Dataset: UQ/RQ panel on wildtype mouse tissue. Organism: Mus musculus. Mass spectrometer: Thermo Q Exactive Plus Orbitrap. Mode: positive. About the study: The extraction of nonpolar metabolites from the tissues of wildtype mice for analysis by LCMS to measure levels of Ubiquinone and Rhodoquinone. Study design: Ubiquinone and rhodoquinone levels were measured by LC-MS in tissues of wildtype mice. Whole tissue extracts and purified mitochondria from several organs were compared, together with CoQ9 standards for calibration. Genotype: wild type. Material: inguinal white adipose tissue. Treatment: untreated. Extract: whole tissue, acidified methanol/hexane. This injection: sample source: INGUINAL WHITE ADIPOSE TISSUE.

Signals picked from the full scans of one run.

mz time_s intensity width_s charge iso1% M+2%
786.6 276 8.1e4 8 - - -
785.6 276 8.0e4 9 - - -
961.8 276 7.9e4 4 - - -
780.6 276 6.3e4 6 1 60 -
759.6 277 6.5e4 9 - - -
760.6 277 5.2e4 9 - - -
603.5 277 1.3e5 5 - - -
635.5 277 7.8e4 3 - - -
622.0 277 5.2e4 4 1 54 -
648.0 277 5.1e4 3 1 43 -
601.5 278 2.4e5 3 1 43 -
641.5 278 1.5e5 3 1 63 -
619.5 278 1.4e5 2 1 41 -
636.6 278 1.1e5 3 1 46 -
615.5 278 1.1e5 3 1 41 -
635.0 278 1.1e5 3 1 33 -
657.5 278 1.0e5 3 - - -
944.7 278 8.9e4 4 - - -
631.5 278 8.2e4 4 - - -
655.5 278 6.1e4 4 1 47 -
932.7 278 5.9e4 19 - - -
610.5 278 5.7e4 3 - - -
817.6 278 5.4e4 5 - - -
944.2 278 5.1e4 2 - - -
931.2 278 5.1e4 3 1 76 -
930.7 278 5.1e4 4 - - -
827.7 278 5.0e4 3 - - -
945.2 278 5.0e4 2 - - -
663.5 279 1.3e6 2 1 51 -
709.5 279 3.9e5 2 - - -
853.6 279 8.8e4 3 - - -
671.5 279 5.1e4 15 - - -
841.7 279 5.0e4 15 - - -
843.6 279 4.9e4 6 - - -
664.5 279 1.5e6 2 - - -
702.6 279 9.1e4 4 1 48 -
924.3 280 1.3e5 2 1 92 -
723.5 280 9.5e4 6 - - -
753.5 280 7.2e4 6 - - -
618.6 280 5.7e4 6 - - -
799.6 280 5.4e4 10 - - -
664.5 281 6.0e6 2 1 40 9
680.5 281 5.2e6 2 1 28 21
681.5 281 2.4e6 4 1 44 7
623.4 281 1.1e6 2 1 25 15
624.4 281 4.5e5 2 1 4 8
724.5 281 3.4e5 3 1 49 -
696.5 281 2.3e5 2 1 57 18
679.5 281 1.2e5 3 - - -
833.6 281 8.9e4 5 - - -
663.2 281 7.8e4 3 - - -
872.7 281 7.5e4 6 - - -
773.6 281 6.3e4 7 - - -
612.6 281 5.5e4 8 1 42 -
766.5 281 5.3e4 5 - - -
717.4 281 5.0e4 2 1 41 -
663.5 281 2.1e7 2 1 0 14
708.5 281 5.0e6 4 1 53 14
608.4 281 3.4e5 3 1 24 -
731.5 281 2.0e5 6 1 60 -
641.4 281 7.9e4 57 - - -
664.5 282 1.2e7 2 1 24 4
680.5 282 9.1e6 3 1 47 12
736.5 282 2.2e6 4 1 53 14
701.4 282 1.5e6 4 1 47 18
607.4 282 8.3e5 3 1 34 10
750.5 282 7.5e5 5 1 49 27
762.6 282 3.4e5 5 1 60 -
792.6 282 2.9e5 4 1 73 27
732.9 282 2.7e5 2 1 47 -
733.4 282 2.4e5 2 1 22 9
807.4 282 2.3e5 3 1 62 21
836.6 282 2.1e5 4 1 63 -
663.7 282 1.7e5 2 1 50 -
797.4 282 1.5e5 4 1 71 -
975.8 282 1.4e5 4 1 78 -
722.5 282 1.4e5 5 - - -
806.4 282 1.3e5 3 1 11 -
906.7 282 1.1e5 10 - - -
766.4 282 9.0e4 3 1 48 -
796.4 282 8.4e4 4 - - -
753.0 282 6.9e4 2 1 63 -
691.9 282 6.8e4 2 1 36 -
774.6 282 6.8e4 6 - - -
706.5 282 6.7e4 4 - - -
775.6 282 6.2e4 5 1 74 -
692.4 282 5.8e4 3 - - -
767.4 282 4.8e4 3 1 64 -
721.5 282 4.7e4 5 - - -
663.5 282 2.7e7 2 1 0 11
664.5 282 1.1e7 2 1 28 5
708.5 282 5.4e6 3 1 49 13
685.4 282 3.2e6 2 1 46 11
726.5 282 3.3e5 5 1 52 13
663.2 282 1.7e5 2 - - -
663.7 282 1.3e5 4 1 64 -
819.6 282 5.1e4 9 - - -
788.6 283 1.3e5 5 1 46 -
761.6 284 8.6e4 6 - - -
756.6 284 6.5e4 6 1 59 -
